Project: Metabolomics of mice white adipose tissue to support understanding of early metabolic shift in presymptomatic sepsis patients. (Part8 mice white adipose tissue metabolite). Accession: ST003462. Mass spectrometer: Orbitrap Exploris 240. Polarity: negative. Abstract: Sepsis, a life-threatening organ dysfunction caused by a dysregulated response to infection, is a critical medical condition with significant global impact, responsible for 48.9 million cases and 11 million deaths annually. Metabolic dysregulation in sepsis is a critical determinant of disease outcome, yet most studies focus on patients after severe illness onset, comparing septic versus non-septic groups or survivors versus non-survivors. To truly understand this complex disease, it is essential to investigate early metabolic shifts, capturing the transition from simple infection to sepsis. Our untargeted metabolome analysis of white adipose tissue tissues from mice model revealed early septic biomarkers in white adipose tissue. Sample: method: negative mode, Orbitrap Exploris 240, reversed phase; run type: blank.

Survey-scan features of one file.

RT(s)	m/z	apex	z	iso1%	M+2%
468	515.824	3.1e4	-	-	-
468	187.889	3.0e4	-	-	-
468	660.824	2.6e4	-	-	-
468	451.808	2.5e4	-	-	-
468	481.793	2.5e4	-	-	-
469	193.087	6.5e4	-	-	-
469	476.831	6.4e4	-	-	-
469	530.867	6.0e4	-	-	-
469	271.874	2.9e4	-	-	-
469	342.825	2.5e4	-	-	-
469	601.762	8.2e4	-	-	-
469	478.777	6.4e4	-	-	-
469	349.903	4.4e4	-	-	-
469	556.720	4.0e4	-	-	-
469	172.894	3.9e4	-	-	-
469	793.690	3.8e4	-	-	-
469	203.074	3.5e4	-	-	-
469	343.893	3.3e4	-	-	-
469	187.873	3.3e4	-	-	-
469	306.908	2.9e4	-	-	-
469	525.773	2.6e4	-	-	-
469	339.163	2.5e4	-	-	-
470	620.764	1.1e5	-	-	-
470	451.970	1.0e5	-	-	-
470	622.761	6.9e4	-	-	-
470	622.707	6.4e4	-	-	-
470	480.811	3.8e4	-	-	-
470	224.909	3.7e4	-	-	-
470	147.942	3.5e4	-	-	-
470	179.903	3.3e4	-	-	-
470	302.874	3.1e4	-	-	-
470	344.863	2.9e4	-	-	-
470	672.779	2.9e4	-	-	-
470	214.926	2.7e4	-	-	-
470	530.792	4.6e4	-	-	-
470	468.817	3.6e4	-	-	-
470	202.929	3.4e4	-	-	-
470	278.890	3.2e4	-	-	-
470	236.920	3.1e4	-	-	-
470	330.827	3.0e4	-	-	-
471	533.774	9.7e4	-	-	-
471	226.966	7.5e4	-	-	-
471	611.717	2.8e4	-	-	-
471	426.104	2.6e4	-	-	-
472	229.145	8.7e4	-	-	-
472	209.919	4.3e4	-	-	-
472	474.192	4.0e4	-	-	-
472	688.752	8.8e4	-	-	-
472	102.934	7.9e4	-	-	-
472	156.895	3.8e4	-	-	-
472	466.796	3.3e4	-	-	-
472	248.922	3.1e4	-	-	-
472	117.000	2.7e4	-	-	-
472	177.952	2.7e4	-	-	-
472	552.776	2.6e4	-	-	-
473	497.850	4.1e4	-	-	-
473	511.828	3.8e4	-	-	-
473	738.767	3.8e4	-	-	-
473	398.887	3.6e4	-	-	-
473	355.849	3.2e4	-	-	-
473	173.876	3.0e4	-	-	-
473	119.033	2.8e4	-	-	-
473	146.884	2.6e4	-	-	-
474	173.909	6.8e4	-	-	-
474	458.861	4.0e4	-	-	-
474	541.824	3.9e4	-	-	-
474	178.904	3.8e4	-	-	-
474	477.778	3.7e4	-	-	-
474	860.677	3.2e4	-	-	-
474	388.890	2.8e4	-	-	-
474	312.836	2.7e4	-	-	-
474	129.976	1.1e5	-	-	-
474	396.891	9.0e4	-	-	-
474	237.931	5.3e4	-	-	-
474	390.872	3.7e4	-	-	-
474	297.117	3.3e4	-	-	-
474	602.765	3.2e4	-	-	-
474	214.880	3.0e4	-	-	-
475	420.251	8.3e4	-	-	-
475	102.934	7.8e4	-	-	-
475	325.833	6.5e4	-	-	-
475	341.179	4.6e4	-	-	-
475	251.915	2.7e4	-	-	-
476	160.893	3.4e4	-	-	-
476	380.922	3.3e4	-	-	-
476	147.935	2.8e4	-	-	-
476	94.917	2.8e4	-	-	-
476	189.940	3.6e4	-	-	-
476	136.984	3.0e4	-	-	-
476	89.941	2.7e4	-	-	-
476	217.859	2.7e4	-	-	-
476	514.894	2.6e4	-	-	-
477	138.907	1.1e5	-	-	-
477	270.971	3.3e4	-	-	-
477	525.772	2.6e4	-	-	-
478	294.954	5.5e4	-	-	-
478	426.829	4.4e4	-	-	-
478	452.923	3.4e4	-	-	-
478	159.009	3.1e4	-	-	-
478	418.041	1.1e5	-	-	-
478	239.067	9.5e4	-	-	-
478	223.134	9.4e4	-	-	-
478	534.781	6.7e4	-	-	-
478	430.066	6.3e4	-	-	-
478	420.038	5.6e4	-	-	-
478	324.835	4.6e4	-	-	-
478	406.862	3.7e4	-	-	-
478	679.705	3.5e4	-	-	-
478	766.696	3.5e4	-	-	-
478	363.883	3.3e4	-	-	-
478	348.839	3.1e4	-	-	-
479	542.822	1.1e5	-	-	-
479	236.105	3.9e4	-	-	-
479	384.874	3.6e4	-	-	-
479	309.173	3.6e4	-	-	-
479	468.817	3.4e4	-	-	-
479	204.897	3.3e4	-	-	-
480	194.924	6.3e4	-	-	-
480	524.775	4.5e4	-	-	-
480	617.768	4.3e4	-	-	-
480	573.789	4.2e4	-	-	-
480	660.824	3.7e4	-	-	-
480	480.811	3.2e4	-	-	-
480	333.865	3.0e4	-	-	-
480	435.206	8.4e4	-	-	-
480	294.869	4.8e4	-	-	-
480	608.735	3.1e4	-	-	-
480	244.884	2.9e4	-	-	-
480	181.907	2.7e4	-	-	-
480	209.929	2.6e4	-	-	-
481	212.911	9.0e4	-	-	-
481	312.836	4.0e4	-	-	-
481	344.864	3.6e4	-	-	-
481	132.923	3.2e4	-	-	-
481	237.873	3.2e4	-	-	-
481	285.853	3.1e4	-	-	-
481	591.762	3.0e4	-	-	-
481	744.784	3.0e4	-	-	-
481	216.870	2.6e4	-	-	-
481	130.940	2.5e4	-	-	-
482	371.901	9.7e4	-	-	-
482	488.829	8.1e4	-	-	-
482	191.932	6.0e4	-	-	-
482	269.131	5.3e4	-	-	-
482	214.051	4.3e4	-	-	-
482	514.894	3.9e4	-	-	-
482	141.868	3.2e4	-	-	-
482	330.827	3.0e4	-	-	-
482	473.996	2.9e4	-	-	-
482	687.757	2.7e4	-	-	-
482	218.868	2.6e4	-	-	-
482	305.870	3.3e4	-	-	-
482	394.818	3.2e4	-	-	-
482	86.947	3.1e4	-	-	-
482	130.875	3.0e4	-	-	-
482	271.874	2.7e4	-	-	-
483	194.082	8.0e4	-	-	-
483	511.819	3.5e4	-	-	-
483	126.905	3.1e4	-	-	-
483	355.849	3.0e4	-	-	-
483	392.894	2.5e4	-	-	-
484	766.695	3.5e4	-	-	-
484	157.863	3.1e4	-	-	-
484	182.902	3.0e4	-	-	-
484	222.901	5.3e4	-	-	-
484	464.803	4.6e4	-	-	-
484	515.823	3.6e4	-	-	-
484	483.792	3.5e4	-	-	-
484	673.743	3.3e4	-	-	-
484	177.952	2.9e4	-	-	-
485	860.677	3.4e4	-	-	-
485	119.033	3.0e4	-	-	-
485	184.890	2.9e4	-	-	-
485	191.946	2.7e4	-	-	-
486	601.323	8.5e4	-	-	-
486	435.206	5.1e4	-	-	-
486	179.903	3.8e4	-	-	-
486	130.984	3.0e4	-	-	-
486	217.859	2.7e4	-	-	-
486	544.819	5.0e4	-	-	-
486	199.887	4.6e4	-	-	-
486	474.781	3.8e4	-	-	-
486	141.936	3.7e4	-	-	-
486	305.861	3.4e4	-	-	-
487	369.986	1.1e5	-	-	-
487	619.767	6.1e4	-	-	-
487	403.021	5.4e4	-	-	-
487	141.868	3.3e4	-	-	-
487	343.893	3.3e4	-	-	-
487	318.872	2.9e4	-	-	-
488	227.165	1.1e5	-	-	-
488	394.085	8.3e4	-	-	-
488	346.054	5.6e4	-	-	-
488	404.114	4.8e4	-	-	-
488	418.093	4.5e4	-	-	-
488	511.828	3.5e4	-	-	-
488	251.915	3.2e4	-	-	-
488	495.791	3.2e4	-	-	-
488	538.802	3.0e4	-	-	-
488	679.704	2.9e4	-	-	-
488	271.893	6.4e4	-	-	-
488	297.925	4.6e4	-	-	-
488	199.894	2.7e4	-	-	-
489	546.199	6.8e4	-	-	-
489	118.993	4.0e4	-	-	-
489	327.906	3.6e4	-	-	-
489	203.074	3.0e4	-	-	-
489	576.862	2.9e4	-	-	-
489	480.773	2.8e4	-	-	-
489	219.950	8.4e4	-	-	-
489	221.842	4.3e4	-	-	-
489	187.889	4.0e4	-	-	-
489	314.848	3.4e4	-	-	-
489	579.811	3.1e4	-	-	-
489	276.896	2.8e4	-	-	-
489	267.906	2.7e4	-	-	-
489	464.164	2.5e4	-	-	-
490	223.901	1.1e5	-	-	-
490	271.929	7.9e4	-	-	-
490	148.919	6.6e4	-	-	-
490	143.932	4.6e4	-	-	-
490	312.172	3.6e4	-	-	-
490	333.865	3.3e4	-	-	-
490	390.873	3.1e4	-	-	-
490	188.888	2.8e4	-	-	-
490	157.863	2.7e4	-	-	-
491	446.906	4.9e4	-	-	-
491	507.876	3.3e4	-	-	-
491	193.997	2.9e4	-	-	-
491	591.762	2.9e4	-	-	-
491	162.934	2.8e4	-	-	-
491	494.816	2.8e4	-	-	-
491	103.920	5.0e4	-	-	-
491	186.934	3.5e4	-	-	-
491	189.940	2.5e4	-	-	-
492	102.934	7.2e4	-	-	-
493	690.750	4.2e4	-	-	-
493	673.742	3.7e4	-	-	-
493	117.000	3.3e4	-	-	-
493	337.875	2.7e4	-	-	-
493	163.978	5.0e4	-	-	-
493	793.691	4.5e4	-	-	-
493	187.098	4.0e4	-	-	-
493	295.138	3.8e4	-	-	-
494	223.901	1.1e5	-	-	-
494	102.933	7.9e4	-	-	-
494	738.767	4.4e4	-	-	-
494	514.894	3.7e4	-	-	-
494	357.922	3.4e4	-	-	-
494	217.872	3.1e4	-	-	-
495	87.925	4.3e4	-	-	-
495	216.870	3.4e4	-	-	-
495	176.949	3.3e4	-	-	-
495	146.884	3.3e4	-	-	-
495	815.678	3.2e4	-	-	-
495	466.816	8.4e4	-	-	-
495	126.874	4.4e4	-	-	-
495	384.935	4.3e4	-	-	-
495	256.921	4.3e4	-	-	-
495	778.711	3.9e4	-	-	-
495	602.765	3.3e4	-	-	-
495	616.767	2.8e4	-	-	-
496	212.921	5.7e4	-	-	-
496	489.825	4.7e4	-	-	-
496	355.850	3.4e4	-	-	-
496	206.966	3.0e4	-	-	-
496	217.859	2.7e4	-	-	-
496	202.909	2.7e4	-	-	-
497	122.894	1.1e5	-	-	-
497	136.902	7.9e4	-	-	-
497	127.942	5.7e4	-	-	-
497	198.932	5.0e4	-	-	-
497	171.886	4.7e4	-	-	-
497	141.936	4.3e4	-	-	-
497	119.033	3.5e4	-	-	-
497	222.841	3.3e4	-	-	-
497	147.935	2.9e4	-	-	-
497	455.787	2.8e4	-	-	-
497	340.203	2.8e4	-	-	-
497	204.974	2.6e4	-	-	-
497	236.920	2.6e4	-	-	-
497	656.715	7.5e4	-	-	-
497	556.764	6.2e4	-	-	-
497	358.841	5.4e4	-	-	-
497	149.004	3.9e4	-	-	-
497	511.827	3.9e4	-	-	-
497	214.880	3.3e4	-	-	-
497	488.779	3.3e4	-	-	-
497	466.796	3.1e4	-	-	-
498	102.934	8.0e4	-	-	-
498	121.923	4.9e4	-	-	-
498	519.778	4.4e4	-	-	-
498	498.785	4.2e4	-	-	-
498	402.867	4.1e4	-	-	-
498	608.735	3.8e4	-	-	-
498	159.008	2.9e4	-	-	-
499	247.902	8.4e4	-	-	-
499	190.888	5.2e4	-	-	-
499	257.176	4.9e4	-	-	-
499	224.909	4.2e4	-	-	-
499	321.872	3.6e4	-	-	-
499	517.779	3.4e4	-	-	-
499	182.902	3.1e4	-	-	-
499	670.780	8.6e4	-	-	-
499	473.836	8.0e4	-	-	-
499	536.805	7.3e4	-	-	-
499	592.836	6.8e4	-	-	-
499	411.881	6.0e4	-	-	-
499	754.740	5.6e4	-	-	-
499	339.807	5.1e4	-	-	-
499	132.923	3.9e4	-	-	-
499	538.801	3.4e4	-	-	-
499	275.879	3.3e4	-	-	-
499	408.843	3.3e4	-	-	-
499	166.920	3.0e4	-	-	-
499	187.948	2.9e4	-	-	-
499	518.831	2.6e4	-	-	-
500	214.867	1.1e5	-	-	-
500	524.849	9.6e4	-	-	-
500	88.933	5.9e4	-	-	-
500	324.908	4.2e4	-	-	-
500	488.808	3.1e4	-	-	-
500	126.905	3.0e4	-	-	-
500	233.890	2.9e4	-	-	-
500	403.849	2.9e4	-	-	-
501	213.873	9.7e4	-	-	-
501	412.192	8.4e4	-	-	-
501	180.906	8.3e4	-	-	-
501	281.903	8.0e4	-	-	-
501	310.857	6.1e4	-	-	-
501	178.911	5.3e4	-	-	-
501	342.854	4.7e4	-	-	-
501	657.749	4.5e4	-	-	-
501	201.867	4.1e4	-	-	-
501	114.949	3.7e4	-	-	-
501	195.904	3.4e4	-	-	-
501	414.851	3.3e4	-	-	-
501	285.853	3.1e4	-	-	-
501	235.827	2.8e4	-	-	-
501	406.847	6.7e4	-	-	-
501	172.894	4.4e4	-	-	-
501	204.974	3.3e4	-	-	-
501	305.861	3.2e4	-	-	-
501	204.897	3.0e4	-	-	-
501	157.863	2.6e4	-	-	-
501	230.905	2.5e4	-	-	-
502	378.918	9.1e4	-	-	-
502	188.888	3.7e4	-	-	-
502	748.724	3.4e4	-	-	-
502	417.849	3.3e4	-	-	-
502	130.984	3.0e4	-	-	-
503	165.933	5.6e4	-	-	-
503	209.919	5.3e4	-	-	-
503	505.801	4.8e4	-	-	-
503	216.870	3.3e4	-	-	-
503	426.103	3.2e4	-	-	-
503	191.946	2.9e4	-	-	-
503	343.894	2.8e4	-	-	-
503	237.959	2.5e4	-	-	-
503	245.887	8.9e4	-	-	-
503	328.904	8.6e4	-	-	-
503	216.864	6.9e4	-	-	-
503	204.018	5.4e4	-	-	-
503	175.962	4.9e4	-	-	-
503	541.824	4.1e4	-	-	-
503	678.797	4.0e4	-	-	-
503	508.874	3.9e4	-	-	-
503	672.780	3.8e4	-	-	-
503	538.826	3.2e4	-	-	-
503	184.890	3.1e4	-	-	-
503	320.833	2.5e4	-	-	-
504	375.843	6.9e4	-	-	-
504	161.894	5.3e4	-	-	-
504	263.866	3.7e4	-	-	-
504	539.825	3.6e4	-	-	-
504	392.894	3.3e4	-	-	-
504	119.033	2.9e4	-	-	-
504	511.816	2.8e4	-	-	-
504	611.718	2.8e4	-	-	-
504	130.939	2.6e4	-	-	-
505	496.790	4.1e4	-	-	-
505	860.677	3.4e4	-	-	-
505	673.743	2.7e4	-	-	-
506	286.052	8.4e4	-	-	-
506	390.873	3.8e4	-	-	-
506	288.936	3.3e4	-	-	-
506	181.907	3.3e4	-	-	-
506	394.817	3.3e4	-	-	-
506	189.940	2.7e4	-	-	-
506	418.846	2.7e4	-	-	-
507	200.859	7.3e4	-	-	-
507	106.944	6.1e4	-	-	-
507	439.888	6.0e4	-	-	-
507	205.883	5.7e4	-	-	-
507	127.942	5.5e4	-	-	-
507	193.857	5.2e4	-	-	-
507	266.896	4.5e4	-	-	-
507	312.837	3.5e4	-	-	-
507	355.849	3.3e4	-	-	-
507	165.894	3.3e4	-	-	-
